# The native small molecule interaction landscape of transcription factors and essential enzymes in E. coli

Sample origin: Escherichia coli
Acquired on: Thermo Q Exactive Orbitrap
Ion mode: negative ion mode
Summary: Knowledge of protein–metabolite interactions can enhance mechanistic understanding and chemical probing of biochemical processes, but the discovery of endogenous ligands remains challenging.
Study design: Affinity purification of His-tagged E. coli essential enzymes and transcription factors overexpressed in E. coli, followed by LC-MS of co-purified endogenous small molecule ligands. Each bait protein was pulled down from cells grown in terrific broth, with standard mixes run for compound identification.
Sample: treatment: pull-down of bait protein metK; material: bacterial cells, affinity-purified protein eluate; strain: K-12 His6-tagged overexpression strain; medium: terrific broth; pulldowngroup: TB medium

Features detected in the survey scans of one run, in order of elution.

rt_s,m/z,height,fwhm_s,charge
203,271.228,1.5e4,40,-
203,247.118,1.4e4,13,-
203,306.859,1.1e4,8,-
204,230.103,6.3e4,17,-
204,150.956,1.8e4,56,-
204,201.149,1.2e4,91,-
204,144.029,1.2e4,14,-
206,231.123,1.4e4,26,-
206,480.852,1.3e4,14,-
206,149.096,1.2e4,23,-
206,132.065,1.2e4,13,-
207,146.081,3.6e4,336,-
207,192.066,1.8e4,32,-
207,195.138,1.8e4,141,-
207,250.144,1.4e4,19,-
207,216.095,1.4e4,17,-
207,356.000,1.4e4,20,-
207,269.176,1.1e4,12,-
208,222.040,2.3e4,14,-
208,225.076,1.9e4,133,-
208,283.155,1.4e4,95,-
208,181.013,1.4e4,26,-
209,188.092,3.1e4,61,-
209,152.107,2.8e4,19,-
209,305.124,2.1e4,54,-
209,226.071,1.9e4,67,-
209,199.006,1.7e4,13,-
209,141.029,1.4e4,99,-
211,152.070,1.9e4,227,-
211,161.063,1.2e4,12,-
212,329.160,1.3e4,10,-
212,186.084,1.1e4,8,-
213,133.065,1.5e4,10,-
213,191.070,1.2e4,14,-
215,245.139,1.6e4,37,-
215,271.227,1.4e4,15,-
216,256.082,2.5e4,15,-
216,125.034,2.1e4,207,-
216,208.061,1.2e4,6,-
217,116.906,4.7e4,28,-
217,118.903,4.3e4,31,-
217,160.896,1.6e4,24,-
217,120.900,1.4e4,19,-
217,349.186,1.3e4,10,-
217,137.939,1.3e4,6,-
217,346.852,1.1e4,9,-
218,182.045,3.6e4,29,-
218,116.042,1.5e4,29,-
218,169.069,1.4e4,22,-
218,223.097,1.2e4,68,-
220,291.145,6.4e4,14,-
220,303.144,2.1e4,126,-
221,293.124,3.5e4,15,-
221,286.002,1.5e4,23,-
222,328.049,2.2e4,6,-
222,319.139,1.8e4,28,-
222,355.340,1.5e4,15,-
222,277.165,1.4e4,5,-
224,162.981,1.9e4,18,-
224,152.985,1.6e4,24,-
224,194.081,1.4e4,28,-
224,149.078,1.4e4,28,-
224,247.170,1.3e4,17,-
225,167.033,5.5e4,15,-
225,224.092,1.3e4,19,-
225,135.080,1.2e4,12,-
225,214.942,1.2e4,28,-
226,242.220,2.5e4,314,-
226,239.067,2.1e4,10,-
226,188.100,1.6e4,43,-
226,317.124,1.6e4,32,-
226,270.215,1.4e4,9,-
227,111.019,4.7e4,374,-
227,196.024,1.1e4,13,-
227,363.165,1.1e4,8,-
229,226.994,3.0e4,9,-
229,275.150,2.1e4,78,-
229,307.139,2.0e4,61,-
229,283.155,1.5e4,10,-
229,209.154,1.4e4,27,-
229,150.008,1.3e4,14,-
229,281.160,1.2e4,28,-
230,334.150,4.1e4,12,-
231,171.011,1.9e4,15,-
231,132.899,1.8e4,17,-
232,261.098,1.3e4,18,-
234,151.042,2.8e4,10,-
234,123.080,1.7e4,140,-
234,210.040,1.6e4,13,-
234,195.029,1.5e4,8,-
234,197.902,1.5e4,12,-
235,134.046,1.6e4,43,-
236,361.186,1.4e4,8,-
236,231.123,1.3e4,12,-
236,250.144,1.2e4,13,-
238,225.185,1.7e4,201,-
238,116.024,1.4e4,22,-
240,325.165,3.7e4,6,-
240,331.139,2.4e4,107,-
240,141.110,2.1e4,17,-
